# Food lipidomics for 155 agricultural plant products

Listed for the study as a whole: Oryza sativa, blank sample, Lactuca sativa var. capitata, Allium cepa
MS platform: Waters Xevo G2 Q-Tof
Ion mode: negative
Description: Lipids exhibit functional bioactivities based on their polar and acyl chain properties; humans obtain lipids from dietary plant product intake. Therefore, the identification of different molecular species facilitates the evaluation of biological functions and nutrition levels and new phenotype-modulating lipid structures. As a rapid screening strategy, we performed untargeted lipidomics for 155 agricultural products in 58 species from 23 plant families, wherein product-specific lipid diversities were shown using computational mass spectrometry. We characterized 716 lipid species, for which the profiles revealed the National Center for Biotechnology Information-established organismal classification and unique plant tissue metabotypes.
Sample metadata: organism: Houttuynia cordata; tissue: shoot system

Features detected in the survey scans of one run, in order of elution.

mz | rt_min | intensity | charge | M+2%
671.4695 | 8.97 | 6.0e2 | - | -
197.8068 | 8.97 | 5.8e2 | - | -
123.0583 | 8.97 | 4.6e2 | - | -
320.7172 | 8.97 | 4.3e2 | - | -
671.4583 | 8.98 | 8.1e2 | - | -
142.8851 | 8.98 | 6.5e2 | - | -
405.3337 | 8.98 | 7.6e2 | - | -
107.0249 | 8.98 | 1.7e2 | - | -
182.8381 | 8.98 | 1.6e2 | - | -
142.8803 | 8.98 | 4.7e2 | - | -
144.8804 | 8.99 | 6.1e2 | - | -
670.4481 | 8.99 | 3.0e2 | - | -
201.9516 | 8.99 | 2.9e2 | - | -
1005.8295 | 8.99 | 2.0e2 | - | -
133.0121 | 8.99 | 7.0e2 | - | -
1045.8810 | 9.00 | 5.8e2 | - | -
115.0024 | 9.00 | 3.8e2 | - | -
121.0388 | 9.00 | 3.6e2 | - | -
693.4501 | 9.00 | 3.2e2 | - | -
1047.8787 | 9.00 | 2.1e2 | - | -
896.7936 | 9.00 | 2.0e2 | - | -
226.8977 | 9.00 | 2.6e2 | - | -
324.7090 | 9.00 | 2.0e2 | - | -
145.0456 | 9.00 | 1.5e2 | - | -
199.8067 | 9.01 | 3.8e2 | - | -
136.0530 | 9.01 | 2.9e2 | - | -
146.8779 | 9.01 | 2.2e2 | - | -
159.9758 | 9.01 | 3.2e2 | - | -
125.0320 | 9.01 | 1.9e2 | - | -
219.8495 | 9.02 | 6.0e2 | - | -
948.7874 | 9.02 | 4.6e2 | - | -
111.0143 | 9.02 | 2.8e2 | - | -
106.0378 | 9.02 | 2.4e2 | - | -
133.0105 | 9.02 | 7.9e2 | - | -
123.0529 | 9.02 | 2.4e2 | - | -
405.3380 | 9.03 | 6.5e2 | - | -
221.8398 | 9.03 | 4.6e2 | - | -
319.2259 | 9.03 | 2.4e2 | - | -
697.4727 | 9.03 | 2.4e2 | - | -
695.4734 | 9.03 | 4.7e2 | - | -
1024.8239 | 9.03 | 3.3e2 | - | -
946.7842 | 9.03 | 5.5e2 | - | -
320.7148 | 9.03 | 3.2e2 | - | -
960.7954 | 9.03 | 3.2e2 | 1 | -
947.8001 | 9.04 | 3.4e2 | - | -
1059.9120 | 9.04 | 3.0e2 | - | -
1045.9022 | 9.04 | 2.4e2 | - | -
139.0069 | 9.04 | 2.1e2 | - | -
255.8244 | 9.04 | 2.0e2 | - | -
219.8456 | 9.04 | 5.6e2 | - | -
169.8758 | 9.04 | 2.6e2 | - | -
136.0497 | 9.04 | 2.5e2 | - | -
125.0308 | 9.04 | 1.8e2 | - | -
669.4453 | 9.05 | 5.2e2 | - | -
133.0148 | 9.05 | 3.3e2 | - | -
1046.8946 | 9.05 | 2.8e2 | - | -
191.0210 | 9.05 | 8.6e2 | - | -
909.7893 | 9.05 | 2.8e2 | - | -
199.8072 | 9.05 | 2.3e2 | - | -
197.8077 | 9.06 | 6.5e2 | - | -
142.8802 | 9.06 | 4.0e2 | - | -
107.0240 | 9.06 | 2.3e2 | - | -
863.7208 | 9.06 | 1.8e2 | - | -
127.0521 | 9.06 | 1.6e2 | - | -
669.4591 | 9.07 | 2.9e2 | - | -
293.1697 | 9.07 | 1.9e2 | - | -
559.4704 | 9.09 | 3.4e2 | - | -
123.0589 | 9.09 | 3.3e2 | - | -
755.6102 | 9.09 | 2.9e2 | - | -
864.7190 | 9.09 | 2.8e2 | - | -
134.0351 | 9.09 | 2.7e2 | - | -
146.9639 | 9.09 | 2.5e2 | - | -
895.7730 | 9.09 | 2.3e2 | - | -
197.8116 | 9.10 | 5.4e2 | - | -
322.7167 | 9.10 | 4.5e2 | - | -
405.3341 | 9.12 | 6.8e2 | - | -
697.4826 | 9.12 | 4.2e2 | - | -
695.4729 | 9.12 | 2.4e2 | - | -
1077.9096 | 9.13 | 4.5e2 | - | -
1045.8806 | 9.14 | 4.0e2 | - | -
106.0380 | 9.14 | 2.7e2 | - | -
841.7906 | 9.14 | 2.0e2 | - | -
378.3059 | 9.14 | 2.4e2 | - | -
322.7099 | 9.16 | 6.1e2 | - | -
1046.8682 | 9.16 | 5.0e2 | - | -
142.8842 | 9.17 | 4.2e2 | - | -
191.0191 | 9.18 | 3.9e2 | - | -
959.8323 | 9.18 | 3.5e2 | - | -
106.0413 | 9.19 | 4.0e2 | - | -
695.6274 | 9.20 | 2.6e2 | - | -
378.3113 | 9.20 | 7.0e2 | - | -
318.7172 | 9.20 | 2.3e2 | - | -
693.4441 | 9.20 | 1.8e2 | - | -
115.0023 | 9.20 | 1.6e2 | - | -
197.8076 | 9.22 | 7.6e2 | - | -
320.7177 | 9.22 | 4.8e2 | - | -
1045.8835 | 9.22 | 4.2e2 | - | -
130.0422 | 9.22 | 3.3e2 | - | -
148.0536 | 9.22 | 1.5e2 | - | -
1005.8047 | 9.22 | 4.4e2 | - | -
391.3231 | 9.22 | 4.3e2 | - | -
428.6242 | 9.22 | 3.4e2 | - | -
167.8800 | 9.22 | 2.2e2 | - | -
286.7540 | 9.22 | 1.6e2 | - | -
219.8420 | 9.23 | 4.8e2 | - | -
976.8223 | 9.23 | 5.4e2 | - | -
1046.9002 | 9.23 | 2.7e2 | - | -
962.7841 | 9.23 | 2.5e2 | - | -
919.7913 | 9.24 | 7.4e2 | - | -
923.8077 | 9.24 | 7.1e2 | - | -
257.8164 | 9.24 | 4.9e2 | - | -
300.2095 | 9.24 | 3.3e2 | - | -
180.8629 | 9.24 | 3.5e2 | - | -
1100.9345 | 9.25 | 4.4e2 | - | -
121.0390 | 9.25 | 3.0e2 | - | -
197.8093 | 9.25 | 6.0e2 | - | -
695.4611 | 9.25 | 5.4e2 | - | -
920.7736 | 9.25 | 5.1e2 | - | -
162.8878 | 9.25 | 1.6e2 | - | -
961.7872 | 9.26 | 6.2e2 | 1 | 51
1002.8296 | 9.26 | 2.2e2 | - | -
221.8416 | 9.26 | 1.9e2 | - | -
138.0214 | 9.26 | 3.2e2 | - | -
286.7584 | 9.26 | 1.8e2 | - | -
976.8142 | 9.26 | 7.0e2 | - | -
299.1994 | 9.27 | 8.5e2 | - | -
255.8203 | 9.27 | 2.4e2 | - | -
485.2787 | 9.27 | 1.9e2 | - | -
693.4556 | 9.27 | 1.7e2 | - | -
322.7106 | 9.27 | 5.1e2 | - | -
101.9326 | 9.27 | 3.9e2 | - | -
169.8755 | 9.27 | 3.5e2 | - | -
255.8260 | 9.27 | 2.7e2 | - | -
123.0534 | 9.27 | 1.6e2 | - | -
191.0218 | 9.28 | 5.9e2 | - | -
123.0585 | 9.28 | 2.9e2 | - | -
187.9427 | 9.28 | 2.8e2 | - | -
319.2233 | 9.28 | 2.1e2 | - | -
195.8111 | 9.29 | 7.6e2 | - | -
320.7183 | 9.29 | 3.9e2 | - | -
1090.9420 | 9.29 | 2.7e2 | - | -
112.9991 | 9.29 | 2.0e2 | - | -
921.7907 | 9.29 | 1.8e2 | - | -
669.4553 | 9.29 | 5.6e2 | - | -
127.0507 | 9.29 | 5.2e2 | - | -
990.8298 | 9.29 | 3.1e2 | - | -
197.8096 | 9.30 | 6.2e2 | - | -
320.7115 | 9.31 | 3.5e2 | - | -
115.9187 | 9.31 | 2.8e2 | - | -
160.8445 | 9.31 | 6.3e2 | - | -
199.8002 | 9.31 | 3.5e2 | - | -
182.8337 | 9.31 | 2.9e2 | - | -
865.8120 | 9.31 | 2.0e2 | - | -
695.6436 | 9.32 | 3.2e2 | - | -
324.7061 | 9.32 | 3.0e2 | - | -
300.2088 | 9.32 | 2.7e2 | - | -
133.0140 | 9.32 | 4.7e2 | - | -
201.9560 | 9.33 | 2.8e2 | - | -
134.0355 | 9.33 | 2.4e2 | - | -
485.2898 | 9.33 | 1.8e2 | - | -
405.3369 | 9.33 | 8.3e2 | - | -
146.9677 | 9.33 | 3.9e2 | - | -
670.4528 | 9.34 | 2.0e2 | - | -
119.9466 | 9.34 | 1.8e2 | - | -
320.7168 | 9.34 | 4.4e2 | - | -
920.7856 | 9.34 | 4.3e2 | - | -
286.7572 | 9.34 | 3.4e2 | - | -
1046.8774 | 9.34 | 2.4e2 | - | -
197.1565 | 9.34 | 1.8e2 | - | -
406.3480 | 9.34 | 1.7e2 | - | -
695.4647 | 9.34 | 5.1e2 | - | -
406.3360 | 9.34 | 2.2e2 | - | -
187.9391 | 9.35 | 2.4e2 | - | -
180.8631 | 9.35 | 2.2e2 | - | -
231.9314 | 9.35 | 1.9e2 | - | -
919.7706 | 9.35 | 4.8e2 | - | -
162.8937 | 9.35 | 2.5e2 | - | -
106.0439 | 9.35 | 2.2e2 | - | -
101.9320 | 9.36 | 1.6e2 | - | -
975.8072 | 9.36 | 5.7e2 | - | -
197.8088 | 9.36 | 4.9e2 | - | -
693.4556 | 9.36 | 2.5e2 | - | -
162.8391 | 9.36 | 1.6e2 | - | -
148.0522 | 9.37 | 2.9e2 | - | -
160.8959 | 9.37 | 2.3e2 | - | -
121.0383 | 9.37 | 2.1e2 | - | -
107.0217 | 9.39 | 4.0e2 | - | -
300.2030 | 9.39 | 3.7e2 | - | -
133.0366 | 9.39 | 3.7e2 | - | -
111.0111 | 9.40 | 3.1e2 | - | -
432.6297 | 9.40 | 2.8e2 | - | -
144.8809 | 9.40 | 4.8e2 | - | -
148.0492 | 9.40 | 5.0e2 | - | -
391.3196 | 9.40 | 4.6e2 | - | -
673.4822 | 9.40 | 2.8e2 | - | -
699.5055 | 9.41 | 2.8e2 | - | -
430.6303 | 9.41 | 2.5e2 | - | -
130.0382 | 9.41 | 3.0e2 | - | -
693.4556 | 9.41 | 2.0e2 | - | -
195.8132 | 9.42 | 5.7e2 | - | -
671.4624 | 9.42 | 5.6e2 | - | -
146.9670 | 9.42 | 5.1e2 | - | -
191.0196 | 9.42 | 4.4e2 | - | -
320.7172 | 9.42 | 4.2e2 | - | -
1045.8785 | 9.42 | 2.7e2 | - | -
101.9332 | 9.42 | 2.6e2 | - | -
925.8047 | 9.42 | 2.2e2 | - | -
319.2229 | 9.42 | 1.8e2 | - | -
698.4767 | 9.42 | 1.7e2 | - | -
1018.8352 | 9.42 | 2.3e2 | - | -
536.4564 | 9.42 | 2.0e2 | - | -
142.8818 | 9.43 | 5.1e2 | - | -
378.3080 | 9.43 | 4.0e2 | - | -
257.8227 | 9.43 | 2.1e2 | - | -
146.8809 | 9.43 | 1.5e2 | - | -
199.8010 | 9.43 | 3.7e2 | - | -
667.5985 | 9.43 | 1.9e2 | - | -
133.0145 | 9.44 | 3.8e2 | - | -
231.9367 | 9.44 | 2.8e2 | - | -
405.3280 | 9.45 | 7.2e2 | - | -
144.8793 | 9.45 | 3.8e2 | - | -
695.6300 | 9.45 | 1.7e2 | - | -
923.8041 | 9.46 | 3.7e2 | - | -
133.0116 | 9.46 | 2.9e2 | - | -
142.8778 | 9.47 | 3.0e2 | - | -
221.8420 | 9.48 | 3.9e2 | - | -
187.9397 | 9.48 | 1.7e2 | - | -
933.7929 | 9.48 | 1.7e2 | - | -
224.9013 | 9.48 | 1.6e2 | - | -
1073.9266 | 9.49 | 3.9e2 | - | -
146.9679 | 9.49 | 3.4e2 | - | -
669.4478 | 9.49 | 3.3e2 | - | -
322.7118 | 9.50 | 5.3e2 | - | -
485.2832 | 9.51 | 3.5e2 | - | -
101.9317 | 9.51 | 2.2e2 | - | -
201.9586 | 9.51 | 1.6e2 | - | -
127.0504 | 9.52 | 2.0e2 | - | -
405.3375 | 9.54 | 4.7e2 | - | -
693.4491 | 9.54 | 2.0e2 | - | -
197.8083 | 9.55 | 7.7e2 | - | -
195.8076 | 9.55 | 5.8e2 | - | -
559.4725 | 9.55 | 2.3e2 | - | -
144.8814 | 9.55 | 5.9e2 | - | -
199.8048 | 9.55 | 2.8e2 | - | -
320.7176 | 9.55 | 3.6e2 | - | -
430.6289 | 9.55 | 1.8e2 | - | -
107.0234 | 9.55 | 1.6e2 | - | -
709.6148 | 9.56 | 1.7e2 | - | -
1105.9624 | 9.56 | 1.5e2 | - | -
159.9788 | 9.57 | 5.2e2 | - | -
158.8984 | 9.57 | 2.3e2 | - | -
146.9661 | 9.58 | 4.0e2 | - | -
320.7212 | 9.58 | 3.2e2 | - | -
1074.9090 | 9.58 | 3.0e2 | - | -
300.2077 | 9.58 | 2.9e2 | - | -
322.7208 | 9.58 | 2.9e2 | - | -
123.0563 | 9.58 | 4.0e2 | - | -
199.7990 | 9.58 | 3.4e2 | - | -
146.9623 | 9.59 | 4.2e2 | - | -
293.1758 | 9.59 | 2.1e2 | - | -
1046.9066 | 9.59 | 2.0e2 | - | -
299.1952 | 9.59 | 5.1e2 | - | -
195.8056 | 9.59 | 4.8e2 | - | -
106.0395 | 9.59 | 1.8e2 | - | -
221.8413 | 9.60 | 7.3e2 | - | -
405.3308 | 9.60 | 5.1e2 | - | -
1073.9221 | 9.60 | 5.0e2 | - | -
1115.9470 | 9.60 | 2.7e2 | - | -
695.4650 | 9.60 | 2.5e2 | - | -
101.9297 | 9.60 | 1.8e2 | - | -
134.0316 | 9.61 | 4.0e2 | - | -
187.9421 | 9.61 | 2.1e2 | - | -
130.0404 | 9.61 | 2.1e2 | - | -
933.8083 | 9.61 | 4.1e2 | - | -
1074.9044 | 9.61 | 2.9e2 | - | -
320.7146 | 9.62 | 5.8e2 | - | -
344.1925 | 9.62 | 1.9e2 | - | -
1004.8732 | 9.62 | 7.8e2 | - | -
127.0508 | 9.62 | 3.2e2 | - | -
378.3072 | 9.62 | 3.2e2 | - | -
134.8896 | 9.63 | 3.4e2 | - | -
115.0009 | 9.63 | 1.9e2 | - | -
123.0527 | 9.63 | 1.9e2 | - | -
219.8420 | 9.63 | 3.9e2 | - | -
124.0530 | 9.63 | 3.5e2 | - | -
111.0087 | 9.63 | 2.6e2 | - | -
691.4356 | 9.63 | 1.8e2 | - | -
1116.9695 | 9.64 | 5.2e2 | - | -
187.9394 | 9.64 | 3.9e2 | - | -
391.3267 | 9.64 | 2.7e2 | - | -
951.8560 | 9.64 | 2.0e2 | - | -
559.4785 | 9.64 | 2.4e2 | - | -
299.2028 | 9.65 | 8.4e2 | - | -
671.4650 | 9.65 | 5.1e2 | - | -
673.4876 | 9.65 | 4.6e2 | - | -
1002.8630 | 9.65 | 2.5e2 | - | -
1144.9532 | 9.65 | 2.2e2 | - | -
106.0365 | 9.65 | 1.9e2 | - | -
667.6089 | 9.65 | 4.0e2 | - | -
695.4514 | 9.65 | 3.8e2 | - | -
255.8199 | 9.65 | 1.6e2 | - | -
319.2302 | 9.66 | 4.2e2 | - | -
405.3439 | 9.66 | 3.5e2 | - | -
697.4787 | 9.66 | 2.4e2 | - | -
324.7138 | 9.66 | 2.4e2 | - | -
119.0228 | 9.66 | 2.1e2 | - | -
199.7983 | 9.66 | 2.8e2 | - | -
1102.9555 | 9.66 | 2.6e2 | - | -
137.0361 | 9.66 | 3.4e2 | - | -
934.7920 | 9.66 | 3.1e2 | - | -
1045.8862 | 9.66 | 2.4e2 | - | -
109.0391 | 9.67 | 7.9e2 | - | -
989.8315 | 9.67 | 5.1e2 | - | -
286.7509 | 9.67 | 2.9e2 | - | -
124.0493 | 9.67 | 2.1e2 | - | -
1101.9094 | 9.67 | 7.4e2 | - | -
195.8113 | 9.68 | 3.4e2 | - | -
1005.8845 | 9.68 | 2.7e2 | - | -
948.8325 | 9.68 | 2.0e2 | - | -
121.0394 | 9.68 | 1.6e2 | - | -
405.3354 | 9.68 | 4.7e2 | - | -
219.8421 | 9.68 | 3.7e2 | - | -
1117.9649 | 9.68 | 4.8e2 | - | -
1031.8704 | 9.68 | 2.6e2 | - | -
670.4460 | 9.68 | 1.8e2 | - | -
671.4595 | 9.69 | 4.4e2 | - | -
695.4690 | 9.69 | 2.9e2 | - | -
989.8237 | 9.69 | 8.4e2 | 1 | -
197.8069 | 9.69 | 5.9e2 | - | -
123.0567 | 9.69 | 2.7e2 | - | -
139.0066 | 9.69 | 2.4e2 | - | -
1004.8624 | 9.70 | 6.8e2 | - | -
1102.9399 | 9.70 | 2.3e2 | - | -
672.4630 | 9.70 | 3.2e2 | - | -
1073.9161 | 9.71 | 3.8e2 | - | -
485.2825 | 9.71 | 3.2e2 | - | -
405.3416 | 9.71 | 4.6e2 | - | -
199.8065 | 9.71 | 4.3e2 | - | -
148.0516 | 9.71 | 2.5e2 | - | -
667.5946 | 9.71 | 2.3e2 | - | -
201.9590 | 9.71 | 2.8e2 | - | -
587.5091 | 9.71 | 2.0e2 | - | -
933.7980 | 9.72 | 3.7e2 | - | -
991.8293 | 9.72 | 3.6e2 | - | -
146.8810 | 9.72 | 1.9e2 | - | -
243.9542 | 9.72 | 1.6e2 | - | -
221.8460 | 9.72 | 1.5e2 | - | -
1005.8464 | 9.72 | 1.9e2 | - | -
947.8045 | 9.73 | 3.9e2 | - | -
1045.8858 | 9.73 | 3.5e2 | - | -
124.0513 | 9.73 | 2.0e2 | - | -
106.0412 | 9.74 | 5.6e2 | - | -
111.0082 | 9.74 | 1.8e2 | - | -
146.9650 | 9.74 | 3.0e2 | - | -
559.4712 | 9.74 | 2.0e2 | - | -
221.8425 | 9.75 | 2.8e2 | - | -
322.7142 | 9.76 | 6.7e2 | - | -
1045.8669 | 9.76 | 4.1e2 | - | -
933.7900 | 9.76 | 3.8e2 | - | -
142.8806 | 9.76 | 4.8e2 | - | -
672.4704 | 9.76 | 4.5e2 | - | -
697.4809 | 9.76 | 3.8e2 | - | -
136.0483 | 9.76 | 2.2e2 | - | -
107.0231 | 9.77 | 3.5e2 | - | -
319.2280 | 9.77 | 2.8e2 | - | -
667.6016 | 9.77 | 2.4e2 | - | -
243.9486 | 9.77 | 4.9e2 | - | -
159.9803 | 9.77 | 2.2e2 | - | -
157.9316 | 9.77 | 2.1e2 | - | -
951.8514 | 9.77 | 2.0e2 | - | -
433.3698 | 9.78 | 3.3e2 | - | -
182.8354 | 9.78 | 2.9e2 | - | -
145.0503 | 9.78 | 2.3e2 | - | -
150.0636 | 9.78 | 1.6e2 | - | -
195.8107 | 9.79 | 5.0e2 | - | -
127.0433 | 9.79 | 2.1e2 | - | -
953.8596 | 9.79 | 1.7e2 | - | -
559.4662 | 9.79 | 2.3e2 | - | -
158.9765 | 9.79 | 8.7e2 | - | -
430.6355 | 9.79 | 2.6e2 | - | -
231.9260 | 9.80 | 2.6e2 | - | -
1074.9145 | 9.80 | 6.9e2 | - | -
873.7332 | 9.80 | 3.5e2 | - | -
146.9613 | 9.80 | 3.3e2 | - | -
106.0418 | 9.80 | 3.2e2 | - | -
405.3322 | 9.81 | 6.3e2 | - | -
123.0525 | 9.81 | 3.4e2 | - | -
1045.8923 | 9.81 | 3.0e2 | 1 | -
378.3143 | 9.81 | 2.8e2 | - | -
221.8378 | 9.81 | 2.8e2 | - | -
201.9566 | 9.81 | 2.7e2 | - | -
146.9688 | 9.81 | 2.4e2 | - | -
485.2797 | 9.81 | 1.9e2 | - | -
146.8789 | 9.81 | 1.8e2 | - | -
344.1806 | 9.82 | 2.2e2 | - | -
1102.9580 | 9.82 | 2.1e2 | - | -
539.4569 | 9.82 | 2.0e2 | - | -
191.0169 | 9.82 | 5.0e2 | - | -
124.0490 | 9.82 | 2.0e2 | - | -
219.8454 | 9.82 | 4.6e2 | - | -
